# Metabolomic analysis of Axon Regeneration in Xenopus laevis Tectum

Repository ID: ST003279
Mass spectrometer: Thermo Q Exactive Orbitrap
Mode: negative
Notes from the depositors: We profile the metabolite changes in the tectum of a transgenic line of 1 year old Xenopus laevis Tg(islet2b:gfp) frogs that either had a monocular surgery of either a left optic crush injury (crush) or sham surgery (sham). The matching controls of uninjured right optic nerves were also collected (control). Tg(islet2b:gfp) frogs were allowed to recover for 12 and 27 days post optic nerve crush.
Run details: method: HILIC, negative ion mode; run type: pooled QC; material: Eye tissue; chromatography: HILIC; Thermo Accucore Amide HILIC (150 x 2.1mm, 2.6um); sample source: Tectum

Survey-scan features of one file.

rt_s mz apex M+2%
402 168.8747 1.3e3 -
402 218.8738 1.3e3 -
402 398.9512 1.3e3 -
402 120.9267 1.3e3 -
402 130.9565 1.3e3 -
402 442.8943 1.2e3 -
402 145.0609 1.2e3 -
402 181.8992 1.2e3 -
402 200.0691 1.2e3 -
402 148.0064 1.2e3 -
402 408.9068 1.1e3 -
402 394.8910 1.1e3 -
402 315.8778 1.1e3 -
402 286.8618 1.0e3 -
402 293.0493 1.0e3 -
402 288.8589 1.0e3 -
402 260.9164 1.0e3 -
402 123.9010 1.0e3 -
402 121.9430 1.0e3 -
402 224.9990 9.6e2 -
402 192.0508 9.2e2 -
402 308.8431 9.1e2 -
402 240.8553 9.0e2 -
402 182.9767 8.9e2 -
402 152.9378 8.8e2 -
402 249.8873 8.8e2 -
402 197.9627 8.7e2 -
402 249.9419 8.3e2 -
402 376.9039 8.0e2 -
402 258.0466 7.8e2 -
402 237.8612 7.5e2 -
402 421.2270 7.4e2 -
402 262.9029 7.2e2 -
402 187.8604 6.5e2 -
402 317.9515 6.1e2 -
402 194.9238 5.7e2 -
402 232.9349 5.3e2 -
402 210.8419 5.1e2 -
402 250.8874 4.9e2 -
404 92.9268 5.3e3 -
404 89.0232 4.4e3 -
404 84.9499 2.8e3 -
404 247.8902 2.0e3 -
404 272.9318 1.4e3 -
404 92.0066 8.2e2 -
404 162.9816 7.8e2 -
404 510.8816 5.3e2 -
404 75.0075 5.1e2 -
404 91.8757 5.1e2 -
404 88.0027 4.9e2 -
404 91.0255 4.2e2 -
407 87.7135 6.4e2 -
408 190.9279 1.2e4 -
408 104.9527 7.6e3 -
408 235.0836 2.3e3 -
408 94.9893 8.4e2 -
408 236.0959 8.4e2 -
408 310.9313 6.9e2 -
412 87.7083 7.7e2 -
416 192.0507 4.2e2 -
419 80.9736 1.6e4 -
419 182.9766 6.0e2 -
419 87.7151 5.5e2 -
421 306.8460 5.6e2 -
421 87.7145 4.9e2 -
423 190.9279 1.0e4 -
423 134.8648 8.3e3 -
423 232.9146 5.5e2 -
423 159.8444 5.0e2 -
424 82.9706 5.7e3 -
424 105.0181 3.6e3 -
429 164.8353 2.2e4 -
429 256.0495 2.4e3 -
429 235.9260 9.0e2 -
429 145.9408 8.9e2 -
429 286.8618 7.2e2 -
429 157.8714 6.7e2 -
429 167.9310 6.0e2 -
429 182.9879 5.2e2 -
430 174.9554 4.3e3 -
430 157.0110 1.4e3 -
432 208.0643 1.8e4 -
432 134.8639 1.6e4 -
432 248.9605 1.5e4 -
432 170.8701 1.4e4 -
432 102.9556 1.1e4 -
432 134.8650 1.1e4 -
432 128.9585 1.1e4 -
432 170.9435 8.0e3 -
432 172.8672 7.8e3 -
432 180.8990 6.9e3 -
432 136.8621 6.9e3 -
432 258.9160 6.0e3 -
432 104.9527 4.1e3 -
432 146.9377 3.6e3 -
432 264.9346 3.3e3 -
432 228.9027 3.1e3 -
432 136.8609 3.0e3 -
432 204.9437 2.8e3 -
432 129.9748 2.8e3 -
432 248.8871 2.8e3 -
432 127.0002 2.8e3 -
432 126.8800 2.6e3 -
432 92.9268 2.6e3 -
432 235.0835 2.3e3 -
432 242.9435 1.9e3 -
432 192.9283 1.9e3 -
432 238.8582 1.2e3 -
432 520.9106 9.8e2 -
432 231.9316 9.7e2 -
432 119.0339 9.5e2 -
432 168.8748 9.0e2 -
432 789.3787 8.6e2 -
432 194.9148 8.6e2 -
432 194.9238 7.0e2 -
432 237.8613 7.0e2 -
432 325.9068 6.7e2 -
432 164.9467 6.4e2 -
432 240.8553 5.7e2 -
432 250.1117 5.7e2 -
432 91.8757 5.7e2 -
432 398.9513 5.6e2 -
432 244.8768 5.4e2 -
433 158.8459 4.9e3 -
433 286.0811 2.2e3 -
433 212.9789 1.3e3 -
433 187.8604 7.8e2 -
433 207.8364 7.5e2 -
433 310.9313 6.8e2 -
433 222.0801 6.1e2 -
433 408.9068 4.9e2 -
433 223.0499 4.7e2 -
433 142.9089 4.2e2 -
438 80.9736 2.0e4 -
438 132.8669 1.8e4 -
438 82.9706 7.3e3 -
438 82.9529 4.5e3 -
438 87.7081 7.5e2 -
438 87.7096 7.0e2 -
438 121.9430 5.9e2 -
438 317.9515 5.6e2 -
438 87.7067 5.5e2 -
444 87.7108 8.9e2 -
447 93.0067 3.6e3 -
447 91.8758 5.6e2 -
449 102.9556 1.6e4 -
449 82.9706 1.4e4 -
449 92.0058 9.3e3 -
449 105.0181 6.6e3 -
449 92.9268 3.4e3 -
449 84.9499 2.9e3 -
449 94.9239 2.3e3 -
449 107.9927 1.5e3 -
450 180.9724 2.0e4 -
450 128.9585 5.7e3 -
450 137.0082 2.1e3 -
452 218.9632 1.3e3 -
456 134.8639 1.3e4 -
456 102.9556 1.0e4 -
456 87.7118 5.6e2 -
458 80.9736 2.2e4 -
458 82.9529 5.5e3 -
458 789.3984 6.3e2 -
460 366.8751 5.8e2 -
461 134.8641 1.8e4 -
461 180.8990 6.0e3 -
461 306.9194 2.9e3 -
461 137.0082 2.2e3 -
461 119.9459 2.1e3 -
461 192.9284 1.6e3 -
461 316.8747 1.6e3 -
461 186.1031 1.3e3 -
461 167.9310 1.2e3 -
461 146.9651 1.1e3 -
461 206.9441 5.7e2 -
461 87.7128 5.0e2 -
464 374.9068 1.6e3 -
464 157.8714 5.8e2 -
466 296.8905 1.5e3 -
466 152.8828 1.1e3 -
466 232.9146 8.5e2 -
466 117.0182 8.1e2 -
466 121.9430 6.0e2 -
466 145.0609 4.9e2 -
466 152.9378 4.4e2 -
467 104.9527 3.2e3 -
469 247.8902 1.5e3 -
469 142.9953 1.3e3 -
469 381.1604 1.3e3 -
469 140.9118 9.8e2 -
469 249.9419 8.0e2 -
469 789.3691 7.4e2 -
469 68.9944 7.1e2 -
469 260.9165 6.8e2 -
469 245.9473 5.5e2 -
471 248.9605 2.4e4 -
471 170.8701 2.0e4 -
471 190.9279 1.9e4 -
471 134.8651 1.6e4 -
471 172.8672 1.2e4 -
